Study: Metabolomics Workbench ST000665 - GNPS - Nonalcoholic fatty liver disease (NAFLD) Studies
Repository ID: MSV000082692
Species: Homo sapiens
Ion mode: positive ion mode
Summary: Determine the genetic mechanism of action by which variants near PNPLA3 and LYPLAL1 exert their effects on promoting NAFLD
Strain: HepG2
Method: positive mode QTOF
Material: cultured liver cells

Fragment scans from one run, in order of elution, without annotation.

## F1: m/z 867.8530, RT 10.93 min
**++++ 70-100%** 580.5366
**+++ 30-70%** 579.5336
**++ 10-30%** 565.5187, 566.5221, 593.5491, 594.5536
**+ 0-10%** 551.5034, 552.5051, 608.5672

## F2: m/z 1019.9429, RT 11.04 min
**++++ 70-100%** 937.8163, 1019.9419
**+++ 30-70%** 369.3525
**+ 0-10%** 605.5504, 631.5685, 633.5725, 655.5470, 657.5786, 659.5995, 683.5991, 737.6896, 912.8028, 913.7939, 959.7571, 965.8539

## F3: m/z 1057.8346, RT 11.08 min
**++++ 70-100%** 195.0353, 1057.8265
**+ 0-10%** 116.9680, 603.5264, 709.6078, 975.8128, 997.8246, 997.8749

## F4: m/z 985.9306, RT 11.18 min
**++++ 70-100%** 686.6126
**+++ 30-70%** 602.5208, 685.6093, 688.6290, 968.8686
**++ 10-30%** 601.5162, 603.5330, 604.5351, 605.5460, 606.5508, 629.5478, 630.5518, 632.5655, 633.5771, 634.5834, 656.5667, 657.5778, 658.5836, 659.5941, 660.5978, 662.6139, 683.5941, 684.5980, 687.6269, 712.6292, 714.6445, 950.8563
**+ 0-10%** 713.6424

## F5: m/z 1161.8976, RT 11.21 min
**++++ 70-100%** 195.0359, 1161.8960
**+ 0-10%** 116.9690, 925.8211, 967.8638

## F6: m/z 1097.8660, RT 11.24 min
**++++ 70-100%** 1097.8595
**+++ 30-70%** 195.0361
**++ 10-30%** 939.8300, 1015.8560
**+ 0-10%** 116.9678, 369.3486, 966.8560, 977.8076, 1015.9117, 1037.8097, 1039.8555, 1080.0232, 1080.9901

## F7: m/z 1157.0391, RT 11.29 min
**++++ 70-100%** 1157.0345
**+++ 30-70%** 575.4998, 603.5345
**++ 10-30%** 857.7570
**+ 0-10%** 574.4849, 577.5189, 600.5120, 601.5244, 604.5280, 605.5488, 629.5453, 631.5654, 856.7376, 883.7698, 885.7875, 992.8630, 1139.8489, 1140.0164, 1153.3131

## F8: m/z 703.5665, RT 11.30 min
**++++ 70-100%** 703.5726
**+++ 30-70%** 184.0737, 592.6713
**+ 0-10%** 125.0019, 284.3327, 340.3897, 509.2954, 592.7094, 701.3459

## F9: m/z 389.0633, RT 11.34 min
**++++ 70-100%** 195.0367
**+++ 30-70%** 116.9687
**++ 10-30%** 371.0544
**+ 0-10%** 134.9787, 152.9892, 389.0669

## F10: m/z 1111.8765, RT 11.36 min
**++++ 70-100%** 195.0364, 1111.8719
**++ 10-30%** 991.8615
**+ 0-10%** 116.9682, 709.6130, 1108.2567

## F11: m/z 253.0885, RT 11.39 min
**++++ 70-100%** 116.9688, 195.0368
**+++ 30-70%** 59.0635
**+ 0-10%** 88.9376, 114.9530, 134.9793, 152.9891, 193.0023, 253.0905

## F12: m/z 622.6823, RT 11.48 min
**++++ 70-100%** 300.3259
**+++ 30-70%** 622.6840

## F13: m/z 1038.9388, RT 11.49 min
**++++ 70-100%** 1038.9354
**+++ 30-70%** 715.6581
**++ 10-30%** 627.5341, 687.6277, 739.6579, 1021.9127
**+ 0-10%** 205.1959, 271.2422, 289.2529, 317.2837, 339.2899, 451.4142, 629.5488, 653.5486, 655.5635, 659.5983, 661.6123, 683.5980, 689.6417, 693.6671, 711.6223, 713.6398, 737.6411, 741.6741, 765.6705, 767.6868, 1003.9019, 1035.6069

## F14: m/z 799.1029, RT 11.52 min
**++++ 70-100%** 411.0462
**+++ 30-70%** 217.0181, 605.0739
**++ 10-30%** 799.1013
**+ 0-10%** 393.0368, 587.0499

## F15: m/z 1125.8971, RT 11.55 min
**++++ 70-100%** 195.0355, 967.8731
**+++ 30-70%** 1043.9045
**++ 10-30%** 687.6188, 963.9041, 967.8337, 1019.8901, 1043.8619
**+ 0-10%** 116.9689, 196.0429, 653.5825, 681.5745, 689.6558, 715.6876, 717.6505, 765.6598, 931.7647, 995.8959, 1108.9261

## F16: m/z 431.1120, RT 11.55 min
**++++ 70-100%** 195.0365, 237.0838
**++ 10-30%** 116.9687
**+ 0-10%** 134.9794, 431.1080

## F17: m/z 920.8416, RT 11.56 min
**++++ 70-100%** 621.5592
**+++ 30-70%** 649.5911, 920.8397
**++ 10-30%** 623.5737
**+ 0-10%** 367.3365, 647.5781

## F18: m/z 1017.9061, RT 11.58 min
**++++ 70-100%** 717.6647, 718.6675
**+++ 30-70%** 604.5378, 605.5409, 606.5441, 716.6611
**++ 10-30%** 689.6314, 715.6549, 1000.9214
**+ 0-10%** 603.5329, 607.5579, 632.5696, 633.5720, 634.5744, 688.6309, 690.6357, 1014.6872

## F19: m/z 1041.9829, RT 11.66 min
**++++ 70-100%** 630.5516, 716.6602, 742.6752
**+++ 30-70%** 629.5474, 715.6567, 741.6716, 1024.9279
**++ 10-30%** 632.5663, 658.5826, 688.6281, 690.6434, 714.6445, 744.6864
**+ 0-10%** 602.5185, 603.5327, 604.5363, 631.5646, 657.5793, 686.6125, 687.6258, 689.6412, 713.6400, 740.6607, 743.6871, 768.6902, 770.7075, 1006.9174, 1038.6121

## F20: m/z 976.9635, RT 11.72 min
**++++ 70-100%** 677.6415
**+++ 30-70%** 577.5184, 591.5337, 675.6278, 689.6426, 703.6580
**++ 10-30%** 563.5032, 605.5500, 663.6279, 691.6590, 705.6738, 717.6746
**+ 0-10%** 565.5190, 579.5347, 593.5475, 619.5651, 647.5970, 649.6117, 661.6115, 959.8966, 973.7852

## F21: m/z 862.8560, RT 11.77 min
**++++ 70-100%** 563.5015, 589.5865, 862.8502
**+++ 30-70%** 591.6033
**++ 10-30%** 563.5723, 575.4973, 577.5215, 589.5153, 591.5316, 603.5310
**+ 0-10%** 257.2491, 551.4985, 562.4942, 565.5187, 591.5616, 617.5448, 617.6166, 845.7580, 845.8251

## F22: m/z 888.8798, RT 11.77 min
**++++ 70-100%** 589.5167, 589.5865, 617.6200
**+++ 30-70%** 603.5303, 615.6049
**++ 10-30%** 591.5226, 591.6034
**+ 0-10%** 265.2528, 563.5081, 563.5546, 575.4919, 575.5140, 577.5098, 579.5329, 587.4974, 601.5302, 615.5325, 617.5497, 871.7561, 871.8055, 871.8436, 886.0023

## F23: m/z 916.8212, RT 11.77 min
**++++ 70-100%** 916.8216
**+++ 30-70%** 617.5457
**++ 10-30%** 603.5328
**+ 0-10%** 59.0630, 551.4878, 575.5004, 577.5258, 589.5174, 590.5770, 591.5309, 593.5602, 601.5184, 605.5424, 615.5215, 616.5286, 616.6151, 619.5521, 619.6404, 629.5470, 631.5616, 634.6312, 643.5663, 645.5794, 657.5953, 856.6041, 899.7866, 899.8097, 913.9036

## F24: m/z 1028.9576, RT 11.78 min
**++++ 70-100%** 1028.9490
**+++ 30-70%** 729.6711
**++ 10-30%** 603.5319
**+ 0-10%** 589.5154, 615.5295, 617.5465, 629.5471, 631.5621, 643.5626, 645.5815, 675.6214, 687.6261, 689.6400, 701.6408, 703.6556, 715.6552, 717.6714, 727.6584, 731.6883, 741.6709, 743.6865, 755.6874, 757.7013, 993.9117, 1011.9277, 1025.6501

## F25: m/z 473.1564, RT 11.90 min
**++++ 70-100%** 195.0357, 237.0825
**++ 10-30%** 116.9688, 279.0936, 473.1605
**+ 0-10%** 134.9789

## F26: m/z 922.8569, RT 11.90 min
**++++ 70-100%** 623.5743
**+++ 30-70%** 649.5907, 922.8535
**++ 10-30%** 621.5589
**+ 0-10%** 367.3364, 369.3514, 651.6049

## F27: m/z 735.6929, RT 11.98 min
**++++ 70-100%** 735.6932
**+++ 30-70%** 369.3504
**++ 10-30%** 184.0732
**+ 0-10%** 81.0693, 161.1320, 175.1508, 177.1640, 185.0753, 189.1638, 203.1773, 219.2118, 257.2264, 259.2462, 273.2587, 287.2696, 301.2897, 355.3368, 367.3541, 433.4062, 447.4171, 459.4204, 473.4300, 501.4673, 527.4874, 567.5082, 595.5410, 609.5557, 733.3552

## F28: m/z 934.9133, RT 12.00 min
**++++ 70-100%** 635.6270, 661.6466
**++ 10-30%** 577.5185, 633.5856, 647.6290, 917.8906
**+ 0-10%** 549.4892, 551.4968, 579.5307, 591.5331, 604.5338, 605.5437, 606.5494, 607.5519, 607.5776, 621.6126, 632.5655, 634.5837, 648.7357, 649.6462, 663.6243, 663.6619, 675.6609, 689.6440

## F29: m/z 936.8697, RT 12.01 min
**++++ 70-100%** 936.8683
**+++ 30-70%** 637.5885, 649.5881
**+ 0-10%** 367.3345, 369.3506, 551.5014, 609.5581, 621.5574, 623.5753, 635.5836, 636.6309, 651.6035, 662.6470, 663.6313, 677.6218, 919.8660

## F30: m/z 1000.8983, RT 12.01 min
**++++ 70-100%** 1000.9025
**+++ 30-70%** 701.6211
**++ 10-30%** 649.5903
**+ 0-10%** 369.3522, 621.5572, 623.5717, 651.6052, 673.5933, 675.6129, 677.6230, 718.6732

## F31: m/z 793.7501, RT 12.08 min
**++++ 70-100%** 793.7520
**++ 10-30%** 59.0631
**+ 0-10%** 184.0785, 185.0778, 313.2890, 369.3611, 370.3578, 383.3827, 384.3694, 409.3719, 494.4438, 519.4489, 520.4481, 521.4467, 522.4471, 522.4720, 547.4869, 576.4855, 604.5153, 649.7209, 651.5317, 652.5133, 652.5375, 735.5678, 750.5182, 776.6833, 776.7221

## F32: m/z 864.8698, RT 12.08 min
**++++ 70-100%** 591.6047
**+++ 30-70%** 565.5161, 577.5184, 591.5342
**++ 10-30%** 563.5033
**+ 0-10%** 257.2483, 537.4816, 551.5074, 564.5054, 579.5311, 592.5353, 593.5369, 604.5367, 605.5442, 782.5692, 847.7698, 862.0687

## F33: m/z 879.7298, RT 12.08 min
**++++ 70-100%** 879.7377
**+++ 30-70%** 578.5192, 580.5350, 606.5494
**++ 10-30%** 577.5170, 579.5298, 605.5453
**+ 0-10%** 550.4912, 552.4952, 552.5160, 577.6523, 591.5447, 597.4818, 604.5353, 608.5656, 625.5200, 862.7838, 877.0001

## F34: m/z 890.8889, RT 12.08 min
**++++ 70-100%** 617.6205, 890.8776
**+++ 30-70%** 591.5317, 591.6050
**++ 10-30%** 603.5333
**+ 0-10%** 59.0629, 265.2503, 565.5164, 577.5142, 589.5159, 589.5881, 590.5231, 605.5485, 617.5543, 619.5725, 619.6411, 873.7822, 873.8613

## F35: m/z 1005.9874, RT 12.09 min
**++++ 70-100%** 706.6766
**+++ 30-70%** 591.5334, 592.5363, 606.5524, 704.6605, 705.6726, 718.6763, 732.6915
**++ 10-30%** 577.5148, 578.5191, 605.5486, 620.5654, 690.6418, 692.6606, 703.6547, 717.6693, 720.6906, 731.6854
**+ 0-10%** 619.5598, 676.6290, 677.6446, 678.6414, 689.6374, 691.6564, 719.6880, 734.7079, 988.9363, 1002.7167

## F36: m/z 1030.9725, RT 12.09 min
**++++ 70-100%** 1030.9644
**+++ 30-70%** 731.6865
**++ 10-30%** 603.5311, 617.5465, 631.5618, 703.6572, 717.6712
**+ 0-10%** 589.5170, 605.5468, 619.5613, 633.5757, 645.5800, 675.6272, 689.6389, 701.6411, 705.6708, 715.6590, 729.6711, 743.6841, 745.6979, 757.7042, 759.7164, 1013.9380, 1027.6619

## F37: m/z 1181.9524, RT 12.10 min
**++++ 70-100%** 1181.9518
**+++ 30-70%** 195.0360
**++ 10-30%** 1073.9452
**+ 0-10%** 116.9687, 880.8345, 880.8704, 882.8534, 882.8773, 987.8978, 995.8897, 1023.9390, 1036.9095, 1165.0696, 1165.1251

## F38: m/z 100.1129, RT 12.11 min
**++++ 70-100%** 55.0573
**+++ 30-70%** 83.0873, 100.1130
**+ 0-10%** 53.0420

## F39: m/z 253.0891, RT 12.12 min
**++++ 70-100%** 116.9685, 195.0368
**+++ 30-70%** 59.0632
**++ 10-30%** 253.0894
**+ 0-10%** 88.9375, 114.9523, 134.9789, 152.9895, 193.0016

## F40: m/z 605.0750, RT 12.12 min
**++++ 70-100%** 217.0181, 411.0473
**++ 10-30%** 605.0724

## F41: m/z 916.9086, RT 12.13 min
**++++ 70-100%** 916.8971
**+++ 30-70%** 617.5516, 617.6218, 643.6381
**++ 10-30%** 591.6041, 603.5334
**+ 0-10%** 59.0633, 291.2673, 563.4849, 589.5215, 591.5369, 591.6471, 592.5318, 601.5068, 605.5550, 612.8789, 615.5376, 619.5717, 629.5497, 631.5638, 643.5630, 645.5861, 645.6578, 648.7278, 834.6097, 899.7974, 899.8734, 899.9092

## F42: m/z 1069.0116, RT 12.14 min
**++++ 70-100%** 655.5645, 717.6740
**+++ 30-70%** 769.7072, 1051.9585
**++ 10-30%** 691.6588, 745.7076, 1033.9437
**+ 0-10%** 299.2746, 317.2856, 453.4269, 627.5315, 629.5443, 657.5822, 683.6036, 689.6483, 715.6584, 741.6757, 743.6989, 767.6940, 795.7218, 1035.9365

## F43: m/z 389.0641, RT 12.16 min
**++++ 70-100%** 195.0363
**++ 10-30%** 116.9681, 371.0538
**+ 0-10%** 134.9786, 152.9891, 389.0635

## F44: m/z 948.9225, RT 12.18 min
**++++ 70-100%** 649.6444, 675.6625, 948.9133
**++ 10-30%** 577.5182, 647.6321, 649.5821, 931.9034
**+ 0-10%** 369.3528, 603.5321, 605.5474, 621.6124, 647.5856, 675.5964, 677.6719

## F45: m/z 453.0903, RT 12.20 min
**++++ 70-100%** 259.0649
**++ 10-30%** 217.0180, 453.0960

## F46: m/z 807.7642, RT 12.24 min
**++++ 70-100%** 807.7624
**+++ 30-70%** 59.0625
**++ 10-30%** 184.0716, 370.3611, 536.4680, 624.4888, 624.5200, 747.8492, 748.4893
**+ 0-10%** 59.0739, 215.1803, 369.3420, 410.3942, 535.4877, 548.4932, 549.4844, 550.4906, 602.4969, 622.5827, 623.5269, 772.6525

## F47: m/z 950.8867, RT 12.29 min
**++++ 70-100%** 649.5908, 651.6067, 950.8874
**++ 10-30%** 623.5732
**+ 0-10%** 367.3358, 369.3528, 621.5594, 677.6216

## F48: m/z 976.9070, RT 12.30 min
**++++ 70-100%** 649.5908, 976.9016
**+++ 30-70%** 677.6199
**++ 10-30%** 621.5606, 651.6053, 675.6059
**+ 0-10%** 367.3354, 369.3519, 623.5734, 703.6403, 782.5670

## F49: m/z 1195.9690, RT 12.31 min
**++++ 70-100%** 1195.9661
**+++ 30-70%** 195.0360
**++ 10-30%** 894.8553
**+ 0-10%** 116.9684, 896.8754, 1023.9405, 1025.9434, 1050.9414, 1179.1375

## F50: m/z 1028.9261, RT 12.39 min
**++++ 70-100%** 1028.9291
**+++ 30-70%** 649.5881
**++ 10-30%** 623.5694, 701.6204
**+ 0-10%** 59.0631, 195.0355, 367.3370, 369.3535, 499.4533, 621.5532, 621.5665, 647.5734, 651.6054, 673.5919, 675.6017, 677.6072, 677.6319, 703.6391, 705.6272, 729.6537, 834.5999, 907.7664, 1011.9568

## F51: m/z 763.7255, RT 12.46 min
**++++ 70-100%** 763.7312
**+++ 30-70%** 369.3513
**++ 10-30%** 184.0735, 475.4488
**+ 0-10%** 147.1162, 161.1335, 179.1790, 185.0768, 186.0818, 203.1801, 219.2101, 233.2303, 261.2576, 287.2765, 301.2883, 367.3240, 377.3721, 395.3736, 395.3935, 461.4367, 487.4469, 487.4639, 541.5018, 569.5387, 578.5346, 583.5400, 623.5809, 676.7741
